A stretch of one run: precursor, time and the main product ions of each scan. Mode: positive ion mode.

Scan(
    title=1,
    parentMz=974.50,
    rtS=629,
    peakList=[
    (955.3512, 175),
    (956.3384, 151),
    (964.1071, 207),
    (964.3252, 149),
    (965.5231, 999),
    (966.5345, 502),
    (966.7343, 165),
    (967.1474, 153),
    (967.3337, 235),
    (967.5367, 294),
    (971.3384, 223),
    (971.9194, 161),
    (972.1318, 169),
    (972.5365, 153)
]
)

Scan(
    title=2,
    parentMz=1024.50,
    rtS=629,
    peakList=[
    (1001.3442, 320),
    (1003.3963, 520),
    (1006.0996, 254),
    (1008.1035, 275),
    (1009.5522, 999),
    (1009.8756, 264),
    (1013.8684, 418),
    (1015.3821, 286),
    (1016.1362, 284),
    (1016.3329, 276),
    (1016.8328, 266),
    (1018.9789, 265),
    (1020.1331, 343),
    (1021.5321, 258)
]
)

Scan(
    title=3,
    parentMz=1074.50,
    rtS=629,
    peakList=[
    (657.2368, 441),
    (1051.3707, 373),
    (1052.1404, 467),
    (1054.1490, 399),
    (1054.5321, 999),
    (1055.0305, 946),
    (1055.5376, 614),
    (1056.0586, 586),
    (1062.6318, 399),
    (1063.4602, 387),
    (1064.0087, 440),
    (1064.6245, 453),
    (1069.6897, 363),
    (1070.6508, 630)
]
)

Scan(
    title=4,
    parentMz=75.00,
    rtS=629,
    peakList=[
    (53.0015, 206),
    (53.0402, 84),
    (55.0550, 57),
    (57.0591, 39),
    (58.0331, 58),
    (59.0499, 999),
    (60.0494, 101),
    (61.0360, 164),
    (65.0396, 77),
    (69.0438, 380),
    (70.0655, 160),
    (72.0450, 87),
    (72.0825, 49),
    (73.0627, 44)
]
)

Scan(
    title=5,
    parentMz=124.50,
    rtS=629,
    peakList=[
    (58.0639, 991),
    (59.0473, 205),
    (59.0711, 356),
    (65.0374, 372),
    (70.0636, 162),
    (72.0808, 353),
    (73.0636, 281),
    (77.0372, 155),
    (79.0555, 123),
    (108.0814, 134),
    (116.0674, 121),
    (118.0851, 999),
    (121.0289, 166),
    (122.0934, 161)
]
)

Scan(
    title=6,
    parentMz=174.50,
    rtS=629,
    peakList=[
    (55.0543, 320),
    (72.0438, 275),
    (107.0845, 270),
    (134.0838, 246),
    (135.0433, 372),
    (135.1098, 266),
    (149.0225, 799),
    (156.0762, 273),
    (157.0904, 253),
    (162.1115, 999),
    (163.0375, 450),
    (163.1159, 388),
    (170.0954, 277),
    (171.1492, 744)
]
)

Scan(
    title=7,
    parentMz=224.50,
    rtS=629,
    peakList=[
    (73.0637, 427),
    (77.0364, 475),
    (91.0528, 458),
    (93.0683, 484),
    (105.0313, 296),
    (105.0678, 289),
    (149.0216, 893),
    (159.0641, 331),
    (161.0985, 274),
    (165.0533, 380),
    (177.1244, 281),
    (205.1587, 999),
    (220.1805, 264),
    (222.1121, 287)
]
)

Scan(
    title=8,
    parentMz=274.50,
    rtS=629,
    peakList=[
    (121.0292, 64),
    (149.0246, 999),
    (150.0281, 131),
    (205.0847, 50),
    (218.0858, 61),
    (227.0520, 315),
    (228.0558, 47),
    (241.0547, 94),
    (246.1045, 38),
    (247.1146, 122),
    (252.0505, 51),
    (255.0707, 87),
    (255.1163, 49),
    (267.0607, 50)
]
)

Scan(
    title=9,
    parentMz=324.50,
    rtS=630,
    peakList=[
    (174.0911, 189),
    (215.1213, 326),
    (229.0473, 283),
    (241.0960, 471),
    (255.1131, 563),
    (282.0798, 355),
    (283.1034, 940),
    (284.0792, 898),
    (285.0840, 556),
    (300.0916, 254),
    (301.1219, 999),
    (302.0895, 736),
    (310.2043, 338),
    (315.1351, 428)
]
)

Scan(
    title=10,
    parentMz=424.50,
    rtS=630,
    peakList=[
    (89.0581, 719),
    (133.0848, 995),
    (207.0264, 583),
    (221.0834, 707),
    (295.1022, 999),
    (299.1382, 641),
    (341.0163, 763),
    (385.1595, 800),
    (405.1896, 747),
    (409.1879, 967),
    (411.1920, 662),
    (415.2607, 576),
    (417.1710, 649),
    (420.7736, 615)
]
)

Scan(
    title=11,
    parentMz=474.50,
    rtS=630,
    peakList=[
    (73.0468, 405),
    (89.0592, 392),
    (207.0301, 353),
    (221.0832, 419),
    (341.0181, 999),
    (342.0201, 353),
    (343.0147, 436),
    (429.0910, 582),
    (430.0871, 452),
    (445.1188, 988),
    (446.1266, 326),
    (453.2162, 511),
    (459.1710, 407),
    (465.2194, 489)
]
)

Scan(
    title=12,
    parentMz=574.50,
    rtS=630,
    peakList=[
    (313.2153, 334),
    (331.2289, 397),
    (343.1656, 988),
    (344.1729, 921),
    (365.2306, 309),
    (551.2197, 328),
    (555.2844, 304),
    (559.3554, 287),
    (560.3104, 593),
    (560.4963, 261),
    (561.3204, 312),
    (563.2513, 467),
    (565.2559, 999),
    (566.2474, 314)
]
)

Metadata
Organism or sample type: Homo sapiens
Acquired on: TripleTOF 5600+
Clinical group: NASH with hepatocellular carcinoma
Material: serum
Method: SWATH positive mode
Dataset: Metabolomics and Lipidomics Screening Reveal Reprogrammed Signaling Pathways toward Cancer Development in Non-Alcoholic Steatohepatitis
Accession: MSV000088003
